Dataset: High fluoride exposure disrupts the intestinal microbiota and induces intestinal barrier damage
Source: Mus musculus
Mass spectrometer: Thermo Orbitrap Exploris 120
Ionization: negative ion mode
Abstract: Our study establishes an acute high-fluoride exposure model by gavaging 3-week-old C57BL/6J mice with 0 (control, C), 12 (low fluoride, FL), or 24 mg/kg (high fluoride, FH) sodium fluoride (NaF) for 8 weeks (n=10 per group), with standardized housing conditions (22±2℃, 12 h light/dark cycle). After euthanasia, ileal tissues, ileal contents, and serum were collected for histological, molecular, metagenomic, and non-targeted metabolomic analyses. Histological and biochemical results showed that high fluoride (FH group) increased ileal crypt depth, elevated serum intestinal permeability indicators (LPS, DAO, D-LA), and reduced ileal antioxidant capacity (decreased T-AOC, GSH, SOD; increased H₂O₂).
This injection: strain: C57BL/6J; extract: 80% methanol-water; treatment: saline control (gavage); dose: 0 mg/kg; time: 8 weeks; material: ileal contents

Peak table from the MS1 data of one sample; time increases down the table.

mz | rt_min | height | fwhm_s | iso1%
486.342 | 4.78 | 4.5e5 | 2 | -
521.184 | 4.78 | 4.1e5 | 2 | -
928.649 | 4.78 | 4.0e5 | 2 | 55
883.377 | 4.78 | 3.8e5 | 2 | 73
620.289 | 4.79 | 1.4e6 | 2 | 41
469.280 | 4.79 | 1.1e6 | 4 | -
563.231 | 4.79 | 9.5e5 | 3 | 42
572.289 | 4.79 | 8.5e5 | 2 | 30
926.634 | 4.79 | 3.9e5 | 5 | 70
960.619 | 4.80 | 1.0e6 | 2 | 63
962.634 | 4.80 | 9.5e5 | 2 | 58
492.226 | 4.80 | 7.6e5 | 5 | 28
590.324 | 4.80 | 7.4e5 | 2 | -
321.206 | 4.80 | 5.9e5 | 2 | -
459.274 | 4.80 | 4.5e5 | 2 | -
387.253 | 4.80 | 4.0e5 | 2 | -
433.259 | 4.80 | 2.3e6 | 2 | 33
435.275 | 4.80 | 1.4e6 | 3 | 33
251.092 | 4.80 | 4.0e5 | 3 | -
939.494 | 4.81 | 1.2e6 | 2 | 65
985.499 | 4.81 | 2.7e6 | 3 | 57
485.290 | 4.81 | 2.0e6 | 3 | 35
396.184 | 4.81 | 7.3e5 | 3 | -
467.300 | 4.81 | 5.7e5 | 6 | 35
496.110 | 4.81 | 5.0e5 | 2 | 26
260.108 | 4.82 | 1.5e6 | 11 | -
495.295 | 4.82 | 2.4e6 | 2 | 31
618.273 | 4.82 | 1.7e6 | 3 | 49
243.160 | 4.82 | 1.6e6 | 3 | 15
651.410 | 4.82 | 6.3e5 | 3 | -
199.996 | 4.82 | 4.8e5 | 12 | -
533.312 | 4.83 | 1.6e6 | 3 | 35
305.124 | 4.83 | 1.2e6 | 11 | -
192.928 | 4.83 | 5.9e5 | 10 | -
924.621 | 4.83 | 3.9e5 | 2 | 61
501.285 | 4.83 | 2.0e6 | 3 | 34
234.819 | 4.83 | 4.8e5 | 10 | -
538.320 | 4.84 | 2.5e6 | 3 | 31
615.226 | 4.84 | 6.0e5 | 3 | 60
561.306 | 4.84 | 3.8e5 | 3 | 38
526.255 | 4.84 | 1.0e6 | 7 | -
193.087 | 4.84 | 9.5e5 | 3 | -
638.245 | 4.84 | 4.2e5 | 2 | 45
501.321 | 4.85 | 2.1e6 | 3 | 35
607.420 | 4.85 | 7.8e5 | 10 | -
484.276 | 4.85 | 6.7e5 | 10 | -
201.149 | 4.85 | 4.8e5 | 5 | -
783.577 | 4.85 | 2.7e6 | 2 | 57
799.570 | 4.85 | 2.6e6 | 4 | -
652.257 | 4.85 | 2.4e6 | 2 | 52
391.284 | 4.85 | 2.3e6 | 2 | 25
491.210 | 4.85 | 1.0e6 | 2 | 36
958.603 | 4.85 | 6.7e5 | 3 | 65
588.309 | 4.85 | 5.4e5 | 2 | 34
214.859 | 4.85 | 5.0e5 | 10 | -
944.627 | 4.85 | 5.0e5 | 2 | 47
419.256 | 4.86 | 5.0e5 | 11 | -
539.216 | 4.86 | 4.7e5 | 3 | 37
435.274 | 4.86 | 1.5e6 | 2 | -
467.312 | 4.86 | 5.5e5 | 3 | -
317.640 | 4.87 | 6.9e5 | 11 | -
228.009 | 4.87 | 4.0e5 | 6 | -
136.891 | 4.87 | 1.7e6 | 12 | -
506.348 | 4.87 | 1.4e6 | 2 | 36
199.805 | 4.87 | 9.2e5 | 3 | -
311.222 | 4.87 | 8.4e5 | 5 | 21
255.160 | 4.87 | 7.9e5 | 2 | -
135.895 | 4.87 | 6.1e5 | 11 | -
606.509 | 4.87 | 5.4e5 | 7 | -
494.294 | 4.87 | 4.6e5 | 3 | -
811.535 | 4.88 | 2.9e6 | 2 | 53
527.268 | 4.88 | 2.1e6 | 2 | 29
197.808 | 4.88 | 2.0e6 | 3 | -
195.810 | 4.88 | 1.6e6 | 3 | -
468.259 | 4.88 | 1.5e6 | 2 | 32
442.244 | 4.88 | 1.0e6 | 4 | -
217.853 | 4.88 | 1.0e6 | 12 | -
221.085 | 4.88 | 9.0e5 | 5 | -
316.778 | 4.88 | 5.2e5 | 9 | -
451.227 | 4.88 | 5.0e5 | 1 | -
153.868 | 4.88 | 4.9e5 | 10 | -
451.311 | 4.88 | 4.4e5 | 3 | -
521.205 | 4.88 | 4.3e5 | 2 | -
509.288 | 4.88 | 4.1e5 | 4 | -
260.610 | 4.88 | 4.1e5 | 11 | -
871.578 | 4.88 | 4.0e5 | 3 | -
571.166 | 4.88 | 3.9e5 | 1 | -
505.189 | 4.88 | 1.8e6 | 2 | 41
800.574 | 4.88 | 1.7e6 | 3 | -
359.189 | 4.88 | 1.1e6 | 9 | 25
353.232 | 4.88 | 9.5e5 | 3 | -
877.512 | 4.88 | 9.3e5 | 2 | 57
849.526 | 4.88 | 7.3e5 | 1 | -
279.767 | 4.88 | 5.9e5 | 5 | -
277.770 | 4.88 | 5.4e5 | 4 | -
583.197 | 4.88 | 4.3e5 | 5 | -
475.267 | 4.89 | 1.5e6 | 1 | 29
607.130 | 4.89 | 1.5e6 | 1 | 50
517.317 | 4.89 | 1.2e6 | 1 | 38
555.211 | 4.89 | 1.1e6 | 1 | -
311.186 | 4.89 | 6.4e5 | 2 | -
961.622 | 4.89 | 5.6e5 | 1 | -
393.194 | 4.89 | 4.3e5 | 4 | -
500.759 | 4.89 | 1.3e6 | 2 | 39
874.594 | 4.89 | 6.6e5 | 1 | -
293.178 | 4.89 | 5.6e5 | 6 | -
99.926 | 4.90 | 4.9e5 | 3 | -
933.499 | 4.90 | 1.8e6 | 4 | 63
113.322 | 4.90 | 9.4e5 | 2 | -
203.894 | 4.90 | 2.0e6 | 3 | -
873.589 | 4.90 | 1.7e6 | 2 | -
90.954 | 4.90 | 1.3e6 | 3 | -
204.145 | 4.90 | 9.9e5 | 3 | -
891.558 | 4.90 | 9.0e5 | 4 | -
818.626 | 4.90 | 8.4e5 | 2 | -
237.113 | 4.90 | 7.9e5 | 4 | -
101.934 | 4.91 | 3.2e6 | 5 | -
523.220 | 4.91 | 1.6e6 | 4 | -
816.698 | 4.91 | 1.5e6 | 3 | -
203.888 | 4.91 | 7.4e5 | 2 | -
90.395 | 4.91 | 7.2e5 | 2 | -
497.311 | 4.91 | 6.4e5 | 4 | -
101.821 | 4.91 | 5.2e5 | 3 | -
704.902 | 4.91 | 1.4e6 | 4 | -
239.059 | 4.91 | 1.3e6 | 2 | -
893.574 | 4.91 | 1.2e6 | 3 | -
102.932 | 4.91 | 9.9e5 | 3 | -
878.564 | 4.91 | 8.3e5 | 4 | -
204.139 | 4.91 | 6.0e5 | 3 | -
132.923 | 4.92 | 3.1e6 | 3 | -
392.182 | 4.92 | 4.9e5 | 4 | -
113.322 | 4.92 | 1.0e6 | 2 | -
873.602 | 4.93 | 3.3e6 | 2 | 56
410.288 | 4.93 | 1.3e6 | 4 | -
423.183 | 4.93 | 7.0e5 | 5 | -
594.306 | 4.93 | 4.0e5 | 3 | -
915.489 | 4.93 | 1.8e6 | 4 | 55
881.533 | 4.93 | 1.7e6 | 4 | -
811.534 | 4.93 | 1.0e6 | 2 | -
895.591 | 4.93 | 9.9e5 | 2 | -
721.428 | 4.93 | 7.1e5 | 3 | -
705.405 | 4.93 | 6.1e5 | 2 | -
505.210 | 4.94 | 1.4e6 | 4 | -
483.295 | 4.94 | 5.4e5 | 1 | -
932.583 | 4.94 | 4.6e5 | 1 | -
485.291 | 4.94 | 8.9e5 | 3 | 30
117.019 | 4.94 | 4.9e5 | 51 | -
475.267 | 4.95 | 1.7e6 | 2 | 37
465.322 | 4.95 | 1.1e6 | 3 | 44
487.305 | 4.95 | 1.0e6 | 3 | 33
917.493 | 4.95 | 8.0e5 | 4 | -
538.351 | 4.95 | 7.1e5 | 2 | -
935.554 | 4.95 | 7.0e5 | 6 | 77
536.300 | 4.95 | 6.6e5 | 7 | -
449.254 | 4.95 | 6.4e5 | 3 | -
461.311 | 4.95 | 5.1e5 | 1 | -
455.246 | 4.95 | 4.1e5 | 4 | -
607.129 | 4.95 | 1.4e6 | 2 | 47
555.210 | 4.95 | 1.4e6 | 2 | -
335.186 | 4.95 | 7.0e5 | 3 | -
795.539 | 4.95 | 4.9e5 | 2 | -
199.996 | 4.95 | 4.6e5 | 16 | -
415.178 | 4.95 | 4.1e5 | 2 | -
503.257 | 4.95 | 4.0e5 | 1 | -
693.283 | 4.96 | 1.7e6 | 2 | 45
797.556 | 4.96 | 1.3e6 | 3 | 58
297.118 | 4.96 | 1.1e6 | 21 | -
301.147 | 4.96 | 5.9e5 | 7 | -
469.226 | 4.96 | 5.1e5 | 6 | -
88.842 | 4.96 | 4.6e5 | 1 | -
315.253 | 4.96 | 2.3e6 | 2 | 22
629.334 | 4.96 | 9.2e5 | 2 | 39
821.553 | 4.96 | 3.9e5 | 2 | 60
735.503 | 4.96 | 3.8e5 | 1 | -
596.322 | 4.97 | 2.5e6 | 4 | 36
491.210 | 4.97 | 2.0e6 | 2 | 36
499.306 | 4.97 | 5.1e5 | 3 | -
487.236 | 4.97 | 4.6e5 | 6 | -
583.197 | 4.97 | 4.2e5 | 3 | -
526.255 | 4.97 | 4.1e5 | 4 | -
985.650 | 4.97 | 3.8e5 | 2 | 84
863.533 | 4.97 | 8.6e5 | 3 | 65
316.778 | 4.97 | 8.1e5 | 4 | 35
214.859 | 4.97 | 6.1e5 | 34 | -
591.135 | 4.97 | 5.9e5 | 2 | 53
459.272 | 4.97 | 5.7e5 | 3 | 33
857.596 | 4.97 | 4.8e5 | 2 | 59
101.024 | 4.97 | 4.7e5 | 41 | -
483.272 | 4.97 | 2.6e6 | 17 | 28
217.854 | 4.97 | 1.3e6 | 43 | -
509.220 | 4.97 | 1.0e6 | 2 | 36
539.216 | 4.97 | 1.0e6 | 3 | 27
221.085 | 4.97 | 7.7e5 | 14 | -
427.261 | 4.97 | 7.6e5 | 2 | 27
427.142 | 4.97 | 7.4e5 | 2 | 31
571.167 | 4.97 | 4.1e5 | 5 | -
260.108 | 4.98 | 1.3e6 | 21 | -
351.217 | 4.98 | 4.9e5 | 3 | -
596.363 | 4.98 | 4.6e5 | 3 | 41
313.238 | 4.98 | 8.6e5 | 3 | -
